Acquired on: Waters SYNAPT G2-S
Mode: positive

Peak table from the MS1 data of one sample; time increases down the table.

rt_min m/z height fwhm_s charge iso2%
5.10 264.052 2.0e2 3 - -
5.10 179.983 1.8e2 3 - -
5.10 197.892 1.6e2 4 - -
5.10 154.961 1.4e2 3 - -
5.11 246.853 3.6e2 2 - -
5.11 476.995 3.4e2 2 - -
5.11 624.607 2.9e2 3 2 -
5.11 173.042 2.1e2 4 - -
5.11 392.500 1.5e2 4 - -
5.11 149.017 2.0e2 6 - -
5.11 573.012 2.0e2 1 - -
5.11 114.087 1.7e2 3 - -
5.11 392.800 1.2e2 6 - -
5.11 295.823 1.2e2 7 - -
5.11 98.967 1.0e2 3 - -
5.11 218.857 9.6e1 4 - -
5.12 372.528 4.0e2 2 - -
5.12 512.068 3.1e2 5 - -
5.12 131.998 1.1e2 5 - -
5.12 588.982 1.0e2 5 - -
5.12 166.952 1.4e2 9 - -
5.12 197.119 1.3e2 2 - -
5.12 279.851 1.2e2 2 - -
5.13 217.850 2.7e2 8 - -
5.13 395.663 2.0e2 4 - -
5.13 187.918 1.7e2 3 - -
5.13 140.956 1.6e2 2 - -
5.13 177.950 1.6e2 3 - -
5.13 307.845 1.3e2 3 - -
5.13 104.004 4.8e2 9 - -
5.13 790.309 3.2e2 2 - -
5.13 114.961 2.0e2 13 - -
5.13 390.998 1.4e2 4 - -
5.14 741.043 2.7e2 13 - -
5.14 105.030 1.6e2 5 - -
5.14 192.932 1.4e2 2 - -
5.14 241.873 4.4e2 2 - -
5.14 398.483 2.5e2 6 - -
5.14 136.106 1.4e2 4 - -
5.14 135.986 1.4e2 13 - -
5.14 290.845 1.2e2 10 - -
5.15 732.087 1.4e2 4 - -
5.15 605.257 1.0e2 4 - -
5.15 137.059 3.0e2 2 - -
5.15 476.999 2.3e2 4 - -
5.15 169.899 1.6e2 12 - -
5.15 187.086 1.1e2 2 - -
5.16 219.046 6.5e2 9 - -
5.16 690.130 5.0e2 2 - -
5.16 114.966 2.5e2 11 - -
5.16 177.121 1.4e2 5 - -
5.16 232.883 1.4e2 2 - -
5.17 261.115 5.6e2 3 - -
5.17 218.918 3.0e2 12 - -
5.17 262.847 2.1e2 8 - -
5.17 492.963 1.5e2 2 - -
5.17 741.053 1.3e2 3 - -
5.17 726.085 1.3e2 2 - -
5.17 167.910 3.5e2 3 - -
5.17 214.907 3.0e2 11 - -
5.17 161.005 2.7e2 4 - -
5.17 128.967 1.5e2 3 - -
5.18 591.020 3.6e2 5 - -
5.18 624.110 2.2e2 3 - -
5.18 142.955 2.0e2 5 - -
5.19 175.912 1.5e2 3 - -
5.19 247.881 4.0e2 3 - -
5.19 121.966 1.9e2 7 - -
5.19 790.312 1.9e2 8 - -
5.19 140.063 1.7e2 9 - -
5.19 116.970 1.7e2 6 - -
5.20 398.477 2.3e2 5 - -
5.20 625.108 1.9e2 2 - -
5.20 209.973 1.1e2 3 - -
5.20 223.897 2.4e2 11 - -
5.20 138.966 1.8e2 8 - -
5.20 179.981 1.6e2 3 - -
5.20 234.853 1.5e2 9 - -
5.21 191.929 4.0e2 3 - -
5.21 137.958 4.0e2 4 - -
5.21 137.061 2.0e2 7 - -
5.21 173.040 1.3e2 2 - -
5.22 690.121 2.8e2 12 - -
5.22 390.491 2.6e2 6 - -
5.22 605.247 2.0e2 5 - -
5.22 391.495 1.8e2 5 - -
5.22 71.926 1.6e2 4 - -
5.25 94.962 2.8e2 6 - -
5.25 112.046 1.8e2 5 - -
5.25 355.551 1.7e2 5 - -
5.26 345.070 6.7e2 7 - -
5.26 459.986 2.0e2 7 - -
5.26 307.846 1.8e2 12 - -
5.26 185.914 1.2e2 8 - -
5.27 104.005 5.0e2 11 - -
5.27 587.976 2.1e2 11 - -
5.27 187.087 1.3e2 7 - -
5.27 192.937 9.9e1 7 - -
5.28 230.880 6.9e2 10 - -
5.28 191.933 3.7e2 9 - -
5.28 301.063 3.1e2 5 - -
5.28 160.057 2.5e2 2 - -
5.28 137.053 1.9e2 7 - -
5.28 362.519 1.8e2 4 - -
5.28 243.105 1.7e2 10 - -
5.28 130.003 1.1e2 9 - -
5.29 102.009 5.6e2 6 - -
5.29 140.954 2.6e2 4 - -
5.29 145.029 2.1e2 16 - -
5.29 161.005 2.0e2 13 - -
5.29 161.089 1.8e2 17 - -
5.29 491.012 9.8e1 6 - -
5.31 790.305 2.9e2 7 - -
5.31 152.051 2.6e2 23 - -
5.31 625.108 1.8e2 5 - -
5.31 234.926 1.5e2 5 - -
5.31 106.001 1.4e2 5 - -
5.31 258.880 1.3e2 5 - -
5.32 481.937 2.0e2 4 - -
5.32 396.159 1.6e2 3 - -
5.32 255.344 1.5e2 4 - -
5.32 156.883 1.4e2 8 - -
5.33 382.512 4.5e2 7 - -
5.33 177.120 2.6e2 15 - -
5.33 279.852 2.0e2 3 - -
5.33 330.051 1.4e2 3 - -
5.33 393.988 2.3e2 11 - -
5.33 394.995 2.3e2 3 - -
5.33 790.319 1.9e2 6 - -
5.33 156.036 1.6e2 9 - -
5.33 413.247 1.4e2 18 - -
5.34 382.007 2.0e2 3 - -
5.34 748.056 1.8e2 8 - -
5.34 112.046 1.4e2 3 - -
5.34 183.954 1.3e2 5 - -
5.34 197.120 1.2e2 13 - -
5.34 429.222 1.0e2 6 - -
5.35 726.066 3.2e2 7 - -
5.35 192.926 2.2e2 7 - -
5.35 492.971 1.2e2 3 - -
5.36 398.977 3.9e2 3 - -
5.36 191.926 2.1e2 4 - -
5.38 137.958 3.5e2 11 - -
5.38 166.952 2.0e2 4 - -
5.38 345.564 1.1e2 4 - -
5.39 262.118 2.4e2 5 - -
5.39 169.898 2.1e2 12 - -
5.39 213.881 2.0e2 8 - -
5.39 140.956 1.7e2 3 - -
5.39 124.951 1.6e2 7 - -
5.39 133.081 1.5e2 7 - -
5.39 597.658 1.4e2 6 - -
5.39 89.056 1.1e2 5 - -
5.39 280.085 6.2e2 23 - -
5.39 741.039 4.2e2 7 - -
5.39 397.478 3.9e2 3 - -
5.39 398.482 3.5e2 8 - -
5.39 182.956 2.4e2 13 - -
5.39 243.108 1.8e2 8 - -
5.39 225.100 1.7e2 9 - -
5.39 177.949 1.4e2 13 - -
5.39 491.005 1.2e2 7 - -
5.41 726.072 5.6e2 36 1 -
5.41 742.033 3.1e2 7 - -
5.41 364.539 3.0e2 8 - -
5.41 247.882 2.1e2 13 - -
5.43 690.136 4.8e2 10 - -
5.43 165.906 2.2e2 9 - -
5.47 624.107 2.8e2 17 - -
5.47 149.015 2.1e2 8 - -
5.48 191.930 4.3e2 5 - -
5.48 573.014 2.4e2 59 - -
5.48 184.918 1.4e2 6 - -
5.48 363.064 1.1e2 5 - -
5.49 741.033 7.0e2 8 1 -
5.49 370.526 2.5e2 9 - -
5.49 160.056 1.9e2 11 - -
5.49 744.045 1.8e2 8 - -
5.49 179.983 1.6e2 20 - -
5.49 114.966 1.5e2 7 - -
5.50 399.483 1.9e2 8 2 -
5.50 181.979 1.5e2 10 - -
5.51 194.109 4.9e2 12 - -
5.51 149.018 2.3e2 13 - -
5.51 208.931 2.1e2 5 - -
5.51 156.035 1.5e2 4 - -
5.52 156.955 2.8e2 8 - -
5.52 390.997 2.7e2 24 - -
5.52 597.648 2.1e2 4 - -
5.52 130.002 2.0e2 10 - -
5.52 748.051 1.8e2 26 - -
5.53 258.875 2.9e2 13 - -
5.53 330.047 2.7e2 5 - -
5.53 355.553 2.7e2 13 - -
5.53 140.063 2.1e2 16 - -
5.55 108.957 2.9e2 5 - -
5.55 197.120 1.7e2 5 - -
5.55 710.117 1.6e2 12 - -
5.56 101.961 1.7e2 8 - -
5.56 138.966 1.7e2 17 - -
